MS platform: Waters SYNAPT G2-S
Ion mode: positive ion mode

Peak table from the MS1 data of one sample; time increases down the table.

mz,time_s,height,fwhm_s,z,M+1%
162.937,351,1.6e2,34,-,-
205.931,351,1.4e2,27,-,-
476.324,351,1.2e2,11,-,-
186.957,351,1.1e2,20,-,-
555.298,352,3.6e2,5,-,-
457.037,352,1.7e2,14,-,-
283.151,352,1.5e2,14,-,-
100.075,352,1.4e2,8,-,-
175.971,352,1.4e2,10,-,-
242.920,352,1.4e2,9,-,-
159.100,352,1.3e2,7,-,-
221.162,353,1.9e2,27,-,-
159.007,353,1.6e2,12,-,-
208.132,353,1.1e2,9,-,-
207.985,355,9.7e2,190,-,-
536.328,355,3.5e2,6,-,-
182.986,355,2.1e2,32,-,-
124.956,355,1.4e2,17,-,-
298.875,355,1.4e2,22,-,-
170.963,355,1.2e2,29,-,-
476.307,356,2.7e3,5,1,23
459.279,356,1.9e3,5,1,21
497.235,356,1.8e3,5,-,-
541.283,356,7.9e2,9,1,30
504.337,356,7.2e2,6,1,22
302.078,356,5.6e2,119,-,-
499.236,356,2.5e2,3,-,-
171.978,356,1.5e2,31,-,-
147.031,356,1.5e2,21,-,-
199.944,356,1.3e2,44,-,-
270.886,356,1.2e2,18,-,-
215.977,356,1.2e2,8,-,-
557.257,357,2.6e2,10,-,-
318.051,357,2.1e2,12,-,-
259.893,357,1.8e2,31,-,-
313.905,357,1.8e2,36,-,-
197.988,357,1.6e2,13,-,-
211.930,357,1.3e2,7,-,-
111.985,357,1.3e2,67,-,-
564.355,357,1.1e2,6,-,-
119.088,357,1.1e2,13,-,-
318.227,358,4.0e2,12,-,-
102.970,358,1.9e2,50,-,-
231.121,358,1.8e2,18,-,-
348.886,358,1.6e2,17,-,-
141.072,358,1.6e2,83,-,-
226.925,358,1.4e2,19,-,-
228.178,359,4.0e2,17,-,-
281.100,359,3.3e2,13,-,-
491.320,359,2.2e2,9,-,-
239.956,359,1.8e2,18,-,-
210.935,359,1.6e2,13,-,-
236.027,359,1.3e2,11,-,-
321.150,359,1.2e2,16,-,-
186.925,359,1.1e2,20,-,-
453.343,360,8.1e2,7,-,-
491.298,360,6.2e2,8,-,-
495.242,360,4.5e2,8,-,-
317.118,360,3.5e2,9,-,-
142.966,360,2.5e2,36,-,-
336.238,360,1.7e2,9,-,-
220.181,360,1.4e2,16,-,-
263.901,360,1.3e2,8,-,-
223.988,360,1.1e2,7,-,-
179.064,361,1.8e3,7,1,8
495.240,361,5.2e2,10,-,-
280.983,361,2.6e2,66,-,-
296.904,361,1.8e2,10,-,-
245.896,361,1.3e2,22,-,-
133.975,361,1.3e2,26,-,-
232.928,362,2.4e2,70,-,-
270.917,362,1.9e2,52,-,-
234.946,362,1.7e2,8,-,-
145.990,362,1.5e2,37,-,-
303.885,362,1.5e2,7,-,-
270.043,362,1.4e2,8,-,-
391.286,362,1.4e2,9,-,-
299.922,362,1.3e2,24,-,-
295.836,362,1.2e2,9,-,-
172.942,362,1.1e2,9,-,-
599.325,364,3.7e2,5,-,-
148.019,364,2.4e2,77,-,-
157.086,364,2.3e2,9,-,-
565.282,364,2.2e2,7,-,-
203.938,364,1.4e2,9,-,-
288.922,364,1.3e2,11,-,-
111.092,364,1.3e2,34,-,-
194.117,365,9.4e2,95,1,19
415.254,365,1.5e2,21,-,-
290.921,365,1.3e2,16,-,-
242.922,365,1.2e2,15,-,-
224.928,365,1.1e2,7,-,-
289.162,365,1.1e2,12,-,-
226.954,366,5.7e2,110,-,-
580.359,366,2.9e2,5,-,-
282.223,366,1.6e2,12,-,-
158.191,366,1.6e2,7,-,-
154.968,366,1.4e2,54,-,-
140.068,367,1.7e3,324,-,-
585.309,367,1.0e3,9,1,30
421.204,367,4.2e2,5,-,-
304.149,367,3.2e2,7,-,-
271.130,367,3.1e2,4,-,-
601.283,367,3.1e2,7,-,-
423.199,367,2.9e2,4,-,-
245.078,367,1.6e2,56,-,-
112.052,367,1.5e2,28,-,-
567.296,367,1.4e2,6,-,-
295.192,367,1.3e2,7,-,-
128.019,367,1.1e2,22,-,-
520.333,368,2.4e3,5,1,23
541.262,368,2.0e3,5,1,25
503.306,368,1.4e3,5,1,28
407.225,368,8.8e2,5,-,-
548.363,368,6.5e2,5,1,30
402.269,368,4.1e2,5,-,-
580.352,368,4.0e2,6,-,-
274.139,368,3.3e2,5,-,-
385.243,368,2.2e2,4,-,-
272.878,368,1.5e2,79,-,-
156.891,368,1.4e2,15,-,-
416.250,368,1.4e2,4,-,-
347.817,368,1.4e2,16,-,-
165.092,368,1.2e2,9,-,-
373.233,369,4.2e2,5,-,-
237.937,369,2.1e2,27,-,-
227.124,369,1.5e2,8,-,-
231.899,369,1.2e2,7,-,-
108.960,369,1.1e2,12,-,-
259.963,370,2.2e2,90,-,-
267.156,370,2.1e2,6,-,-
265.902,370,1.9e2,11,-,-
125.002,370,1.2e2,11,-,-
139.050,370,1.2e2,44,-,-
594.139,371,2.3e2,7,-,-
309.204,371,2.0e2,52,-,-
293.107,371,2.0e2,29,-,-
282.168,371,1.9e2,7,-,-
232.928,371,1.8e2,28,-,-
199.094,371,1.6e2,14,-,-
303.177,371,1.4e2,11,-,-
132.976,371,1.4e2,43,-,-
539.267,372,4.0e2,5,-,-
164.128,372,3.6e2,16,-,-
247.892,372,3.3e2,58,-,-
172.095,372,2.8e2,13,-,-
158.972,372,2.8e2,6,-,-
255.121,372,2.4e2,8,-,-
275.886,372,2.0e2,7,-,-
290.075,372,1.9e2,44,-,-
210.948,372,1.8e2,44,-,-
169.977,372,1.8e2,42,-,-
169.087,372,1.3e2,13,-,-
119.049,372,1.3e2,19,-,-
179.990,373,1.1e3,196,1,12
185.927,373,3.2e2,63,-,-
609.309,373,3.0e2,4,-,-
126.970,373,1.8e2,26,-,-
207.099,373,1.8e2,18,-,-
165.902,373,1.8e2,38,-,-
189.001,373,1.2e2,15,-,-
653.498,374,1.3e3,6,1,33
654.165,374,1.3e3,6,-,-
170.096,374,4.2e2,53,-,-
669.836,374,3.0e2,4,-,-
679.339,374,2.2e2,6,-,-
232.944,374,2.1e2,96,-,-
114.091,374,2.1e2,30,-,-
576.721,374,2.0e2,7,-,-
239.154,374,1.8e2,6,-,-
206.929,374,1.6e2,14,-,-
653.831,375,2.8e3,5,-,-
653.665,375,2.4e3,6,3,96
213.177,375,2.2e3,6,2,25
459.351,375,1.9e3,6,1,25
246.149,375,1.6e3,4,2,30
560.572,375,1.1e3,6,-,-
784.396,375,1.1e3,6,-,-
784.196,375,1.1e3,5,-,-
560.427,375,9.1e2,6,-,-
784.598,375,7.4e2,6,-,-
560.714,375,7.2e2,5,-,-
629.334,375,7.2e2,7,1,32
435.332,375,7.0e2,4,-,-
537.296,375,6.4e2,4,-,-
227.677,375,6.4e2,6,-,-
560.858,375,5.9e2,5,-,-
163.644,375,5.4e2,4,-,-
326.280,375,5.1e2,5,-,-
560.284,375,5.0e2,7,-,-
783.996,375,4.7e2,5,-,-
682.509,375,4.3e2,4,-,-
686.948,375,3.9e2,9,-,-
682.008,375,3.8e2,4,3,145
343.307,375,3.6e2,4,-,-
624.380,375,3.4e2,6,-,-
172.153,375,2.5e2,13,-,-
234.950,375,2.1e2,29,-,-
475.791,375,1.9e2,4,-,-
476.092,375,1.9e2,4,-,-
